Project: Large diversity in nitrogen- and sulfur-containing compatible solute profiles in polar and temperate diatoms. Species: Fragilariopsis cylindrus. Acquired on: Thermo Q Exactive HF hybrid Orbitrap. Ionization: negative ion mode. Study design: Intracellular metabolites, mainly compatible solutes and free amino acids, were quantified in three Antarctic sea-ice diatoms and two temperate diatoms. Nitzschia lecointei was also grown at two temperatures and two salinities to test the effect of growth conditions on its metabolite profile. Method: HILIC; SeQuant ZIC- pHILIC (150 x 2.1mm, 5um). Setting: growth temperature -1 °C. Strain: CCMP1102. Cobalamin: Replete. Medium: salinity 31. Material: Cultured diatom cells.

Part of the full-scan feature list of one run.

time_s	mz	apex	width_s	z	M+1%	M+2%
176	194.905	9.9e5	81	-	-	-
182	106.040	3.7e6	6	-	-	-
182	60.983	9.7e5	11	-	-	-
182	109.040	8.9e5	13	-	-	-
187	107.035	8.4e5	19	-	-	-
188	61.987	2.8e6	26	-	-	-
188	60.983	1.2e6	5	-	-	-
189	61.000	1.1e6	44	-	-	-
189	337.906	7.7e5	254	-	-	-
191	61.002	8.3e5	6	-	-	-
199	60.983	1.1e6	18	-	-	-
204	106.040	5.9e6	4	-	-	-
204	83.024	1.8e6	11	-	-	-
204	107.035	1.1e6	4	-	-	-
204	109.040	1.1e6	5	-	-	-
204	91.029	8.0e5	4	-	-	-
205	60.983	1.1e6	10	-	-	-
211	61.000	1.0e6	10	-	-	-
216	82.953	1.7e6	19	-	-	-
223	60.983	1.1e6	16	-	-	-
226	61.000	1.1e6	29	-	-	-
230	106.040	4.7e6	4	-	-	-
230	107.035	1.1e6	5	-	-	-
234	61.115	8.0e5	14	-	-	-
240	116.927	2.4e6	19	-	-	-
240	76.969	1.3e6	133	-	-	-
247	61.000	1.0e6	43	-	-	-
253	60.983	1.2e6	23	-	-	-
253	107.035	1.1e6	6	-	-	-
254	161.913	1.3e6	17	-	-	-
254	60.983	9.1e5	6	-	-	-
256	61.987	1.2e8	18	1	0	1
256	146.965	2.2e6	31	-	-	-
256	248.894	1.0e6	16	-	-	-
259	60.983	1.1e6	4	-	-	-
261	248.973	2.8e7	551	-	-	-
265	60.983	1.2e6	5	-	-	-
265	60.869	7.7e5	13	-	-	-
270	60.983	1.3e6	7	-	-	-
277	60.983	1.1e6	10	-	-	-
286	179.087	2.8e6	40	-	-	-
288	106.040	5.7e6	5	-	-	-
288	83.024	2.0e6	4	-	-	-
288	107.035	1.3e6	5	-	-	-
288	109.040	9.7e5	6	-	-	-
288	91.029	8.0e5	6	-	-	-
288	82.040	7.9e5	4	-	-	-
289	166.017	1.8e6	41	1	5	-
290	60.983	1.1e6	10	-	-	-
296	76.969	1.4e6	59	-	-	-
300	60.983	1.1e6	12	-	-	-
304	116.927	2.1e6	32	-	-	-
304	60.983	1.0e6	17	-	-	-
304	61.002	7.7e5	5	-	-	-
306	61.115	8.3e5	9	-	-	-
311	61.002	9.1e5	6	-	-	-
312	61.000	1.2e6	65	-	-	-
314	61.115	7.7e5	18	-	-	-
318	61.987	3.0e6	13	-	-	-
321	60.983	1.2e6	8	-	-	-
322	83.024	1.7e6	13	-	-	-
323	106.040	5.1e6	13	1	6	-
323	107.035	1.0e6	13	-	-	-
323	109.040	1.0e6	14	-	-	-
325	134.046	1.7e6	21	-	-	-
329	60.983	1.2e6	16	-	-	-
331	61.987	2.9e6	8	-	-	-
334	61.000	1.1e6	18	-	-	-
336	107.035	1.2e6	4	-	-	-
341	106.040	4.8e6	9	-	-	-
341	132.056	7.8e5	4	-	-	-
342	61.987	2.8e6	11	-	-	-
345	61.001	1.2e6	18	-	-	-
353	124.990	1.5e6	4	-	-	-
354	111.019	1.1e6	21	-	-	-
357	136.039	1.4e6	8	-	-	-
359	61.000	1.1e6	24	-	-	-
365	164.071	1.5e7	36	1	11	-
365	60.983	1.2e6	24	-	-	-
365	369.061	1.1e6	11	1	16	-
368	136.039	2.9e6	21	-	-	-
377	106.040	7.9e6	4	1	4	-
377	83.024	2.0e6	4	-	-	-
377	107.035	1.7e6	4	-	-	-
377	109.040	1.2e6	4	-	-	-
377	91.029	9.5e5	7	-	-	-
377	132.056	8.2e5	4	-	-	-
377	82.040	8.0e5	4	-	-	-
380	272.972	1.5e6	75	-	-	-
381	60.983	1.3e6	14	-	-	-
382	79.956	8.0e6	51	-	-	-
382	106.980	7.2e6	51	-	-	-
384	124.990	3.6e8	53	1	2	5
384	94.980	3.3e7	63	1	1	3
384	250.990	4.3e6	52	1	5	-
384	125.990	3.2e6	53	-	-	-
385	60.992	7.0e8	513	1	0	1
390	60.983	1.3e6	22	-	-	-
390	107.035	1.0e6	5	-	-	-
391	61.995	1.0e7	513	-	-	-
401	224.916	1.9e6	41	-	-	-
401	61.001	9.9e5	8	-	-	-
402	76.969	1.4e6	198	-	-	-
403	60.983	9.6e5	8	-	-	-
407	106.040	5.3e6	6	-	-	-
407	60.008	1.8e6	127	-	-	-
407	107.035	1.2e6	4	-	-	-
408	122.975	1.3e6	52	-	-	-
411	106.040	5.1e6	4	-	-	-
411	61.987	4.7e6	4	-	-	-
411	107.035	1.4e6	4	-	-	-
411	60.983	1.2e6	10	-	-	-
412	61.115	7.8e5	35	-	-	-
419	301.683	1.2e6	58	-	-	-
421	128.034	1.6e6	12	-	-	-
421	60.983	1.2e6	9	-	-	-
424	106.040	5.3e6	7	1	5	-
424	83.024	1.8e6	11	-	-	-
424	109.040	1.3e6	4	-	-	-
424	60.983	1.1e6	4	-	-	-
425	60.983	1.1e6	6	-	-	-
427	128.034	1.9e6	17	-	-	-
428	61.001	1.3e6	24	-	-	-
430	303.681	1.3e6	61	-	-	-
431	178.844	2.8e6	50	-	-	-
431	180.842	2.8e6	50	-	-	-
435	142.916	2.9e6	49	-	-	-
436	80.916	4.1e7	42	-	-	-
439	78.918	3.5e7	42	-	-	-
440	60.983	1.3e6	15	-	-	-
445	140.918	2.9e6	30	-	-	-
445	60.983	1.2e6	4	-	-	-
446	130.086	2.4e6	13	-	-	-
464	106.040	8.6e6	4	1	6	-
464	83.024	2.2e6	5	-	-	-
464	107.035	1.9e6	4	-	-	-
464	109.040	1.7e6	4	-	-	-
464	145.051	1.1e6	5	-	-	-
464	91.029	1.1e6	5	-	-	-
464	132.056	9.6e5	5	-	-	-
464	92.024	8.1e5	4	-	-	-
472	106.040	5.8e6	3	-	-	-
472	178.071	1.8e6	16	1	8	-
472	83.024	1.6e6	4	-	-	-
472	109.040	1.2e6	4	-	-	-
472	60.983	1.2e6	19	-	-	-
472	116.071	2.1e6	15	-	-	-
474	148.043	2.0e6	31	-	-	-
478	128.034	1.9e6	29	-	-	-
478	61.000	1.2e6	49	-	-	-
479	60.008	2.5e6	69	-	-	-
480	80.964	7.9e5	44	-	-	-
480	60.983	1.2e6	12	-	-	-
481	60.008	2.4e6	7	-	-	-
481	61.001	1.1e6	25	-	-	-
481	132.056	8.4e5	9	-	-	-
482	106.040	4.7e6	9	-	-	-
489	106.040	3.9e6	3	-	-	-
489	60.008	2.1e6	38	-	-	-
489	254.882	8.1e5	21	-	-	-
493	203.082	2.6e6	25	-	-	-
498	96.969	2.2e6	9	-	-	-
498	60.983	8.9e5	13	-	-	-
501	136.891	1.1e6	54	-	-	-
502	134.894	3.6e6	61	-	-	-
503	146.045	8.0e5	36	-	-	-
506	135.944	7.7e5	202	-	-	-
507	208.934	2.2e6	23	-	-	-
507	210.931	8.3e5	28	-	-	-
509	124.990	2.0e6	4	-	-	-
513	94.924	1.4e6	30	-	-	-
514	60.983	8.2e5	13	-	-	-
516	61.001	7.8e5	21	-	-	-
516	243.062	2.5e6	16	1	9	-
519	98.966	1.7e6	21	-	-	-
521	106.040	1.1e7	6	1	5	-
521	107.035	2.1e6	6	-	-	-
521	83.024	1.7e6	8	-	-	-
521	132.056	1.5e6	6	1	5	-
521	145.051	1.1e6	6	-	-	-
521	109.040	1.1e6	6	1	5	-
521	91.029	8.4e5	6	-	-	-
521	131.035	8.0e5	6	-	-	-
521	130.040	7.8e5	6	-	-	-
521	120.056	7.8e5	6	-	-	-
524	132.867	9.8e5	50	-	-	-
528	83.024	1.3e6	14	-	-	-
528	109.040	7.7e5	13	-	-	-
538	61.987	1.4e6	5	-	-	-
540	94.924	1.1e6	7	-	-	-
552	61.987	1.5e6	14	-	-	-
552	94.924	1.1e6	10	-	-	-
552	152.995	6.2e7	16	1	3	1
553	78.958	1.3e6	16	-	-	-
557	107.035	1.2e6	8	-	-	-
557	72.942	8.6e5	21	-	-	-
558	132.056	8.7e5	8	1	10	-
562	129.018	8.7e5	24	-	-	-
567	94.924	1.5e6	17	-	-	-
568	114.055	3.1e6	14	1	6	-
